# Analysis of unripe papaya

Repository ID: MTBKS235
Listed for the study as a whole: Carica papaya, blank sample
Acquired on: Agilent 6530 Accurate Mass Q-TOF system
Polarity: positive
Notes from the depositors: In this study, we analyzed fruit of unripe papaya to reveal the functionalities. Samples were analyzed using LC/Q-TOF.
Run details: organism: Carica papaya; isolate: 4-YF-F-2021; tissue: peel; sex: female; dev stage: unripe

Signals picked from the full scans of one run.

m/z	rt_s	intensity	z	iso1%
748.037	2495	1.7e3	-	-
262.114	2495	1.2e3	-	-
218.210	2495	1.9e3	-	-
402.357	2496	1.7e3	-	-
274.274	2496	2.0e3	-	-
391.279	2496	1.4e3	-	-
141.113	2496	1.2e3	-	-
314.285	2497	1.8e3	-	-
246.240	2497	1.5e3	-	-
285.334	2498	2.9e3	-	-
440.358	2498	1.8e3	-	-
396.327	2498	1.4e3	-	-
391.284	2499	1.7e3	-	-
246.241	2499	1.6e3	-	-
185.103	2500	1.3e3	-	-
239.128	2500	1.9e3	-	-
396.327	2500	1.4e3	-	-
215.125	2501	2.5e3	-	-
158.964	2501	1.4e3	-	-
141.112	2502	1.2e3	-	-
185.104	2502	1.5e3	-	-
616.462	2502	1.2e3	-	-
285.334	2502	1.2e3	-	-
274.273	2503	2.2e3	-	-
218.211	2504	1.8e3	-	-
424.284	2504	1.2e3	-	-
215.125	2505	2.4e3	-	-
185.104	2506	1.3e3	-	-
158.964	2506	1.3e3	-	-
748.037	2507	1.6e3	-	-
239.127	2507	1.7e3	-	-
408.308	2508	2.1e3	-	-
239.129	2508	1.6e3	-	-
102.085	2508	1.3e3	-	-
230.247	2510	1.2e3	-	-
694.140	2511	2.4e3	-	-
396.330	2511	1.8e3	-	-
427.374	2511	1.7e3	-	-
391.281	2511	1.4e3	-	-
185.099	2512	1.9e3	-	-
246.243	2514	1.3e3	-	-
141.952	2514	1.2e3	-	-
102.087	2514	1.2e3	-	-
183.963	2514	1.2e3	-	-
312.361	2514	1.9e3	-	-
616.461	2514	1.2e3	-	-
98.061	2515	1.8e3	-	-
391.285	2516	1.2e3	-	-
138.970	2517	1.3e3	-	-
137.963	2517	1.2e3	-	-
228.195	2518	1.5e3	-	-
475.352	2518	2.5e3	-	-
238.180	2518	2.4e3	-	-
484.386	2518	1.4e3	-	-
183.963	2518	1.3e3	-	-
441.338	2520	1.2e3	-	-
274.274	2521	1.6e3	-	-
408.309	2521	1.6e3	-	-
440.358	2521	1.2e3	-	-
528.409	2522	1.5e3	-	-
484.382	2522	1.3e3	-	-
391.285	2522	1.5e3	-	-
228.195	2522	1.2e3	-	-
748.038	2522	1.4e3	-	-
185.096	2523	2.5e3	-	-
239.129	2523	1.9e3	-	-
396.331	2524	1.4e3	-	-
924.012	2524	2.4e3	-	-
427.376	2525	1.3e3	-	-
239.131	2526	2.0e3	-	-
158.964	2526	1.3e3	-	-
274.273	2526	1.7e3	-	-
218.210	2526	1.5e3	-	-
185.095	2527	2.4e3	-	-
158.081	2527	2.7e3	-	-
102.085	2528	1.2e3	-	-
261.111	2529	2.2e3	-	-
239.127	2529	2.4e3	-	-
694.141	2530	1.9e3	-	-
185.095	2531	2.4e3	-	-
383.330	2532	2.2e3	-	-
193.143	2532	1.3e3	-	-
102.088	2532	1.3e3	-	-
114.092	2533	1.5e3	-	-
183.963	2533	2.2e3	-	-
163.074	2534	2.3e3	-	-
748.035	2534	1.3e3	-	-
408.312	2534	1.2e3	-	-
238.178	2535	1.3e3	-	-
391.281	2536	1.2e3	-	-
228.196	2536	1.7e3	-	-
748.038	2536	1.5e3	-	-
408.308	2537	1.9e3	-	-
163.075	2537	1.8e3	-	-
158.965	2537	1.3e3	-	-
141.947	2538	1.5e3	-	-
239.129	2538	2.3e3	-	-
141.954	2540	1.7e3	-	-
218.211	2540	1.4e3	-	-
163.131	2540	1.3e3	-	-
238.182	2540	1.2e3	-	-
215.122	2542	1.4e3	-	-
141.947	2542	1.9e3	-	-
185.094	2543	2.1e3	-	-
313.905	2543	2.6e3	-	-
218.210	2544	1.2e3	-	-
694.138	2544	1.5e3	-	-
215.126	2544	1.2e3	-	-
427.377	2544	1.5e3	-	-
312.361	2544	1.3e3	-	-
141.954	2545	2.1e3	-	-
694.145	2545	1.3e3	-	-
141.955	2547	2.3e3	-	-
354.931	2548	1.7e3	-	-
183.965	2549	1.6e3	-	-
163.073	2549	1.5e3	-	-
274.271	2550	1.2e3	-	-
185.098	2550	1.6e3	-	-
99.925	2550	1.5e3	-	-
140.959	2552	1.3e3	-	-
274.274	2552	1.2e3	-	-
158.080	2554	1.6e3	-	-
158.967	2554	1.5e3	-	-
312.363	2554	1.2e3	-	-
238.180	2555	1.5e3	-	-
163.075	2555	1.7e3	-	-
748.037	2556	1.3e3	-	-
163.132	2556	1.3e3	-	-
185.095	2557	1.8e3	-	-
158.966	2558	1.4e3	-	-
140.962	2558	2.3e3	-	-
97.960	2558	1.3e3	-	-
274.273	2560	1.4e3	-	-
113.949	2561	1.3e3	-	-
408.309	2561	1.4e3	-	-
113.952	2561	1.3e3	-	-
183.964	2562	1.2e3	-	-
218.211	2562	1.2e3	-	-
694.140	2563	1.7e3	1	43
111.944	2564	1.3e3	-	-
154.968	2566	1.3e3	-	-
146.979	2567	1.4e3	-	-
110.008	2568	1.7e3	-	-
239.127	2569	1.5e3	-	-
163.131	2569	1.3e3	-	-
84.943	2569	1.2e3	-	-
142.988	2569	1.7e3	-	-
185.094	2570	1.8e3	-	-
924.015	2570	2.5e3	-	-
201.995	2570	1.4e3	-	-
142.991	2571	1.5e3	-	-
748.037	2572	1.2e3	-	-
201.992	2572	1.5e3	-	-
125.967	2573	2.7e3	-	-
115.958	2573	1.6e3	-	-
178.990	2573	1.3e3	-	-
114.961	2573	1.5e3	-	-
291.889	2573	1.2e3	-	-
185.091	2574	2.0e3	-	-
163.130	2574	1.2e3	-	-
111.944	2575	2.1e3	-	-
84.947	2576	1.3e3	-	-
115.954	2576	1.5e3	-	-
408.307	2577	1.3e3	-	-
201.996	2578	1.8e3	-	-
83.938	2578	2.0e3	-	-
116.968	2578	1.2e3	-	-
185.987	2579	1.2e3	-	-
185.093	2579	1.7e3	-	-
694.141	2579	1.4e3	-	-
130.956	2579	1.3e3	-	-
133.930	2580	1.3e3	-	-
127.964	2580	1.2e3	-	-
181.987	2580	1.2e3	-	-
142.992	2580	2.1e3	-	-
114.959	2580	1.4e3	-	-
125.971	2581	2.5e3	-	-
146.978	2581	1.5e3	-	-
153.960	2581	1.2e3	-	-
115.957	2581	2.1e3	-	-
130.159	2581	1.3e3	-	-
201.996	2582	1.8e3	-	-
87.933	2583	2.4e3	-	-
102.957	2584	1.2e3	-	-
113.952	2585	2.9e3	-	-
96.970	2586	1.7e3	-	-
115.953	2586	1.3e3	-	-
142.985	2586	1.5e3	-	-
201.999	2586	1.4e3	-	-
261.109	2586	1.4e3	-	-
127.962	2587	1.2e3	-	-
84.952	2587	1.3e3	-	-
178.990	2587	1.2e3	-	-
113.953	2588	2.5e3	-	-
115.952	2588	1.3e3	-	-
59.059	2588	1.4e3	-	-
80.941	2589	2.9e3	-	-
924.018	2589	2.3e3	-	-
157.977	2589	1.9e3	-	-
694.142	2589	1.7e3	-	-
